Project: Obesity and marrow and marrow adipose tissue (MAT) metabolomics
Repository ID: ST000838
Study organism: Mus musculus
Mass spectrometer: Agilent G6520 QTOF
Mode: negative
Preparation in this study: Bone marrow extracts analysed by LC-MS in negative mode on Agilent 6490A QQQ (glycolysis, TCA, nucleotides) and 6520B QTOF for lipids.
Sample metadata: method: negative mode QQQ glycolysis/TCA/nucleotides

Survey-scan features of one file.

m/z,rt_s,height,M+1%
134.893,1354,3.1e2,-
257.927,1355,6.8e2,-
372.868,1356,8.2e2,-
291.091,1356,5.0e2,-
156.946,1356,3.4e2,-
268.900,1357,8.5e2,-
327.017,1357,6.5e2,-
330.922,1357,6.4e2,-
313.907,1357,5.9e2,-
348.874,1357,5.6e2,-
477.264,1357,4.7e2,-
635.360,1359,4.4e2,-
279.233,1359,4.2e2,-
339.038,1361,5.3e2,-
368.886,1361,4.1e2,-
314.906,1363,8.6e2,-
485.266,1363,3.9e2,-
284.270,1364,6.0e2,-
637.336,1364,3.6e2,-
490.282,1365,6.6e2,-
515.282,1365,5.6e2,-
353.859,1365,3.5e2,-
504.304,1366,5.6e2,-
505.284,1366,5.4e2,-
464.269,1366,5.4e2,-
346.876,1367,8.4e2,-
270.902,1367,5.1e2,-
176.046,1367,4.4e2,-
197.039,1368,5.1e2,-
256.235,1368,4.8e2,-
199.806,1368,3.6e2,-
259.920,1369,6.2e2,-
490.278,1369,6.1e2,-
446.234,1370,4.2e2,-
449.294,1370,4.0e2,-
327.019,1370,3.9e2,-
472.249,1370,3.8e2,-
130.993,1370,3.1e2,-
337.901,1371,8.5e2,-
198.953,1371,7.5e2,-
530.321,1372,6.8e2,-
444.865,1372,4.6e2,-
116.071,1372,3.1e2,-
419.216,1373,3.7e2,-
279.235,1373,3.2e2,-
327.015,1374,4.6e2,-
164.837,1374,4.5e2,-
464.267,1375,3.5e2,-
476.842,1375,3.0e2,-
367.885,1376,4.7e2,-
532.311,1376,3.3e2,-
338.899,1377,7.8e2,-
430.837,1377,6.4e2,-
259.923,1377,5.0e2,-
517.277,1377,4.1e2,-
136.935,1378,5.5e2,-
235.925,1378,5.0e2,-
291.085,1378,4.9e2,-
284.270,1380,4.2e2,-
257.927,1381,7.4e2,-
291.090,1381,4.8e2,-
348.879,1382,5.5e2,-
197.042,1382,3.9e2,-
209.932,1383,6.8e2,-
473.267,1383,5.2e2,-
339.033,1383,4.5e2,-
486.255,1383,3.9e2,-
368.883,1384,5.1e2,-
313.912,1385,5.2e2,-
191.021,1386,8.6e2,-
368.887,1386,5.3e2,-
253.024,1387,3.1e2,-
504.294,1388,6.1e2,-
276.933,1388,5.0e2,-
485.267,1388,4.1e2,-
473.272,1390,6.0e2,-
418.231,1390,5.4e2,-
505.278,1390,5.2e2,-
440.876,1390,4.5e2,-
94.981,1390,3.9e2,-
472.251,1390,3.7e2,-
444.871,1390,3.4e2,-
407.283,1391,8.3e2,-
268.904,1391,6.2e2,-
259.924,1391,6.0e2,-
477.266,1391,5.1e2,-
343.998,1391,4.2e2,-
313.909,1392,5.4e2,-
529.292,1392,4.6e2,-
517.276,1392,3.5e2,-
233.061,1393,4.5e2,-
501.266,1394,6.7e2,-
284.267,1394,5.5e2,-
353.859,1394,3.9e2,-
279.233,1395,5.0e2,-
155.947,1396,5.4e2,-
256.238,1396,4.2e2,-
446.240,1396,3.1e2,-
136.937,1398,5.0e2,-
473.263,1398,3.5e2,-
314.909,1399,6.8e2,-
490.801,1399,5.1e2,-
339.034,1399,4.2e2,-
444.864,1399,3.6e2,-
464.272,1400,4.0e2,-
235.924,1401,4.5e2,-
368.890,1402,3.4e2,-
327.019,1403,4.6e2,-
476.840,1404,3.6e2,-
372.867,1405,7.2e2,-
456.831,1405,4.8e2,-
490.287,1405,3.7e2,-
440.879,1405,3.7e2,-
530.327,1406,7.3e2,-
420.222,1406,4.0e2,-
279.233,1407,5.6e2,-
444.870,1408,4.9e2,-
430.835,1408,4.1e2,-
446.239,1408,4.1e2,-
578.817,1408,3.7e2,-
291.086,1409,5.5e2,-
515.280,1409,4.2e2,-
314.907,1410,7.4e2,-
276.931,1410,3.7e2,-
294.893,1411,7.2e2,-
197.808,1411,5.5e2,-
330.920,1412,7.4e2,-
259.922,1412,5.1e2,-
475.846,1414,5.2e2,-
505.288,1414,3.9e2,-
365.890,1415,8.6e2,-
290.909,1415,6.0e2,-
136.936,1415,4.1e2,-
635.355,1415,3.3e2,-
130.993,1416,3.0e2,-
332.919,1417,4.2e2,-
444.864,1417,4.0e2,-
367.888,1418,5.7e2,-
513.302,1418,3.8e2,-
339.038,1420,4.5e2,-
348.877,1420,3.9e2,-
270.901,1420,3.8e2,-
155.947,1421,5.1e2,-
491.270,1421,3.8e2,-
477.270,1421,3.6e2,-
433.297,1423,6.8e2,-
290.902,1423,6.1e2,-
505.279,1423,6.0e2,-
536.813,1423,3.1e2,-
338.896,1425,7.2e2,-
235.923,1428,4.1e2,-
259.922,1429,6.9e2,-
257.924,1429,5.0e2,-
368.886,1429,3.8e2,-
476.842,1430,3.2e2,-
456.834,1431,8.1e2,-
367.892,1431,4.8e2,-
535.808,1431,4.5e2,-
372.870,1432,7.1e2,-
578.824,1432,3.7e2,-
578.816,1433,4.4e2,-
536.809,1433,3.7e2,-
365.894,1434,7.7e2,-
348.873,1434,5.0e2,-
309.101,1436,3.2e2,-
475.845,1437,4.4e2,-
372.867,1439,7.5e2,-
284.271,1439,4.4e2,-
473.272,1439,4.2e2,-
486.257,1440,3.9e2,-
367.886,1440,3.8e2,-
290.910,1441,4.8e2,-
504.304,1441,4.6e2,-
505.990,1442,5.9e2,-
270.902,1442,4.7e2,-
197.807,1442,4.7e2,-
276.933,1443,6.1e2,-
291.086,1443,5.6e2,-
470.257,1444,4.7e2,-
371.866,1447,7.1e2,-
338.900,1448,6.7e2,-
198.958,1448,6.1e2,-
256.238,1448,4.2e2,-
530.321,1448,3.4e2,-
407.281,1449,7.0e2,-
191.019,1449,6.7e2,-
433.297,1449,6.1e2,-
444.242,1449,5.1e2,-
290.906,1450,5.1e2,-
418.226,1450,3.2e2,-
371.870,1451,7.6e2,-
412.822,1451,6.7e2,-
515.284,1451,3.4e2,-
348.878,1451,3.2e2,-
235.922,1455,3.7e2,-
430.838,1456,6.6e2,-
462.277,1457,6.0e2,-
444.251,1457,3.9e2,-
440.877,1458,5.1e2,-
473.847,1459,4.5e2,-
